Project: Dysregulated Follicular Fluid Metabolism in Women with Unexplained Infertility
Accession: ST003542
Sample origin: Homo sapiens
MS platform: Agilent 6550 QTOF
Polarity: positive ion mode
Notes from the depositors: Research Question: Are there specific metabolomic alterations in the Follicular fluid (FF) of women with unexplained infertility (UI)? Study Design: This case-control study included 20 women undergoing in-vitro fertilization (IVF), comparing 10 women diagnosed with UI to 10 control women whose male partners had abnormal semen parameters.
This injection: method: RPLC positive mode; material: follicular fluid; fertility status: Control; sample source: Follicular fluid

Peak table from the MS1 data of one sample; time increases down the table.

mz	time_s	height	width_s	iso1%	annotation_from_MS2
142.9996	59	1.7e5	12	-
129.9922	59	1.1e5	21	-
178.0246	59	5.5e4	21	-
187.0614	59	5.5e4	21	-
176.0327	59	4.4e4	17	-
201.0404	59	3.8e4	17	-
104.0691	63	5.3e4	17	-
193.1159	66	1.3e6	13	-
134.0791	66	7.7e4	13	-
158.9618	66	7.3e4	13	-
203.0497	66	5.6e4	21	-
215.0978	72	3.1e5	20	7
188.1729	72	7.8e4	16	11
175.0320	76	1.6e5	20	-
201.0844	76	1.4e5	16	8
283.0666	76	5.5e4	15	11
286.1339	76	5.3e4	16	11
176.0630	76	4.7e4	15	-
298.1345	76	4.1e4	20	12
210.0471	79	6.2e4	15	9
136.0461	79	5.9e4	15	-
172.0376	79	5.5e4	15	7
132.0761	79	4.9e4	22	6
226.1134	79	4.4e4	15	-
261.0844	79	4.4e4	15	10
177.0616	83	6.6e5	24	7
114.0647	83	3.6e5	18	5
132.1001	83	8.5e4	21	7
239.1026	83	5.2e4	22	10
151.1419	83	4.4e4	14	-
120.0795	86	5.6e5	21	8	C8H10N+
166.0838	86	2.5e5	21	9
188.0677	86	1.5e5	24	12
173.0759	86	7.6e4	21	6
103.0530	86	6.7e4	21	11
189.1206	86	6.6e4	18	9
293.2398	86	4.6e4	18	-
162.1105	90	9.6e5	14	7	C7H16NO3+
203.1364	90	1.4e5	25	-
208.1516	90	8.2e4	21	11
237.1200	90	5.8e4	25	15
253.1239	90	4.8e4	18	11
130.0848	94	8.7e4	33	7
158.1514	94	8.4e4	32	10
231.1419	94	5.7e4	18	12
187.1054	100	1.0e6	22	8
128.0690	100	3.3e5	22	6
209.0869	100	1.1e5	17	9
100.0743	100	8.7e4	22	5
141.1003	100	4.3e4	22	8
118.0850	108	3.1e6	24	4
104.1059	108	2.9e6	27	4
221.1831	108	6.7e4	19	10
258.1069	119	1.8e5	22	9	C8H21NO6P+
138.0527	124	9.3e4	25	8
146.1155	136	6.9e4	26	8
302.1925	142	1.3e5	79	17	C15H28NO5+
204.1205	146	2.0e6	30	9
217.1017	146	2.3e5	69	8
186.1096	146	8.2e4	63	-
143.1157	150	4.4e4	38	-
201.1204	155	1.6e5	41	10
142.0839	155	6.1e4	44	-
144.1000	185	1.1e6	29	7
102.0900	190	7.5e4	59	6
202.1777	193	4.0e6	59	10
188.0682	217	6.8e5	46	11
247.1412	217	6.0e5	46	14	C14H19N2O2+
118.0632	217	1.1e5	50	9
144.0785	217	9.3e4	46	10
146.0579	217	7.1e4	50	11
112.0746	231	3.9e4	72	-
218.1356	235	1.6e5	30	12
118.0848	235	9.2e4	44	-
288.1767	240	4.2e4	28	15
100.0745	242	7.1e5	31	5
157.1308	242	7.1e4	35	-
158.1267	246	3.6e5	27	8
112.0848	246	7.1e4	31	4
231.1174	251	1.9e5	30	9
156.0999	254	4.3e6	19	8
345.1481	258	2.8e5	39	13
319.1323	258	8.1e4	23	12
229.1521	261	5.4e5	25	11
323.1663	261	1.9e5	27	15
245.0962	261	6.1e4	25	10
368.2234	261	4.8e4	29	17
261.1281	265	1.0e6	21	10
239.1458	265	2.4e5	21	10
346.2183	265	1.9e5	21	17	C17H32NO6+
227.1723	265	1.9e5	21	16
281.1016	272	8.2e4	24	14
232.1515	275	2.3e5	24	11
451.2099	275	1.6e5	38	17
245.1327	279	2.2e5	20	10
272.1823	279	2.1e5	20	14
248.1823	279	1.3e5	17	14
230.1714	279	5.1e4	17	10
114.0900	282	5.0e6	27	6
158.1159	285	9.6e5	17	7
